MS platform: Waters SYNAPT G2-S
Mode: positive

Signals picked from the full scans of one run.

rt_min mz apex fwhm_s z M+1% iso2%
8.87 144.082 2.3e2 36 - - -
8.95 508.383 6.7e2 16 - - -
8.95 349.235 5.6e2 48 - - -
8.95 361.149 5.2e2 28 - - -
8.95 573.344 4.4e2 28 - - -
8.95 229.068 3.0e2 56 - - -
8.95 187.145 2.2e2 41 - - -
8.95 373.216 2.1e2 28 - - -
9.01 443.242 3.1e2 28 - - -
9.06 321.240 9.1e2 40 - - -
9.06 399.243 3.3e2 57 - - -
9.14 291.230 1.3e3 17 1 22 -
9.14 226.950 7.4e2 36 - - -
9.20 399.214 1.2e3 17 - - -
9.20 619.436 1.1e3 20 - - -
9.20 289.128 3.1e2 25 - - -
9.28 313.235 1.2e3 28 - - -
9.28 343.206 6.6e2 20 - - -
9.28 226.159 5.7e2 161 - - -
9.28 133.077 2.3e2 36 - - -
9.34 453.282 6.9e2 28 - - -
9.34 317.208 4.4e2 53 - - -
9.42 581.330 1.1e3 12 - - -
9.42 622.472 9.1e2 15 - - -
9.42 517.371 7.9e2 28 - - -
9.42 677.480 7.3e2 17 - - -
9.42 329.245 6.8e2 24 - - -
9.42 242.848 5.8e2 65 - - -
9.42 151.098 5.6e2 44 - - -
9.42 346.788 4.0e2 73 - - -
9.42 377.265 3.8e2 28 - - -
9.42 195.088 3.0e2 68 - - -
9.42 373.221 3.0e2 20 - - -
9.42 152.022 2.9e2 65 - - -
9.42 333.335 2.7e2 25 - - -
9.48 541.119 9.3e2 15 - - -
9.48 326.381 5.5e2 32 - - -
9.48 343.223 5.5e2 33 - - -
9.48 247.166 5.4e2 35 - - -
9.48 305.156 5.1e2 72 - - -
9.48 393.295 4.4e2 60 - - -
9.48 104.071 4.1e2 85 - - -
9.48 577.245 3.9e2 146 - - -
9.48 359.203 3.3e2 37 - - -
9.48 120.082 3.2e2 53 - - -
9.54 242.985 1.5e3 85 - - -
9.54 343.132 1.2e3 40 - - -
9.54 445.169 1.2e3 20 - - -
9.54 236.168 1.0e3 101 - - -
9.54 319.262 9.9e2 15 - - -
9.54 114.067 9.5e2 88 - - -
9.54 351.252 7.5e2 28 - - -
9.54 221.003 6.8e2 93 - - -
9.54 691.498 5.8e2 20 - - -
9.54 595.346 5.0e2 15 - - -
9.54 258.822 4.8e2 37 - - -
9.54 339.157 3.9e2 24 - - -
9.54 138.055 3.4e2 65 - - -
9.54 391.283 3.1e2 44 - - -
9.54 221.115 2.9e2 45 - - -
9.62 373.233 1.2e3 28 - - -
9.62 471.329 1.0e3 25 - - -
9.62 224.030 1.0e3 37 - - -
9.62 180.985 9.3e2 70 - - -
9.62 258.959 8.6e2 101 - - -
9.62 329.229 6.5e2 48 - - -
9.62 284.813 5.5e2 57 - - -
9.62 151.124 3.9e2 21 - - -
9.62 705.507 3.7e2 37 - - -
9.62 181.074 3.6e2 32 - - -
9.62 691.483 3.3e2 28 - - -
9.62 733.538 2.7e2 56 - - -
9.62 381.262 2.6e2 68 - - -
9.62 310.835 2.5e2 44 - - -
9.67 327.100 1.4e3 25 - - -
9.67 337.105 1.2e3 116 - - -
9.67 575.411 1.1e3 24 - - -
9.67 353.208 1.1e3 20 - - -
9.67 207.111 8.4e2 218 - - -
9.67 185.115 7.3e2 161 - - -
9.67 441.294 7.2e2 45 - - -
9.67 352.809 5.9e2 50 - - -
9.67 449.198 3.7e2 81 - - -
9.67 151.087 3.2e2 48 - - -
9.67 362.762 2.9e2 52 - - -
9.67 401.153 2.3e2 37 - - -
9.75 282.280 9.3e2 28 - - -
9.75 609.362 8.1e2 17 - - -
9.75 220.112 8.1e2 136 - - -
9.75 239.089 6.3e2 146 - - -
9.75 229.105 5.5e2 52 - - -
9.75 359.105 5.4e2 40 - - -
9.75 413.288 4.4e2 32 - - -
9.75 533.219 4.2e2 108 - - -
9.75 524.826 3.4e2 92 - - -
9.75 249.145 2.7e2 85 - - -
9.75 202.861 2.5e2 44 - - -
9.81 270.280 1.3e3 17 - - -
9.81 250.178 1.0e3 37 - - -
9.81 325.235 6.7e2 28 - - -
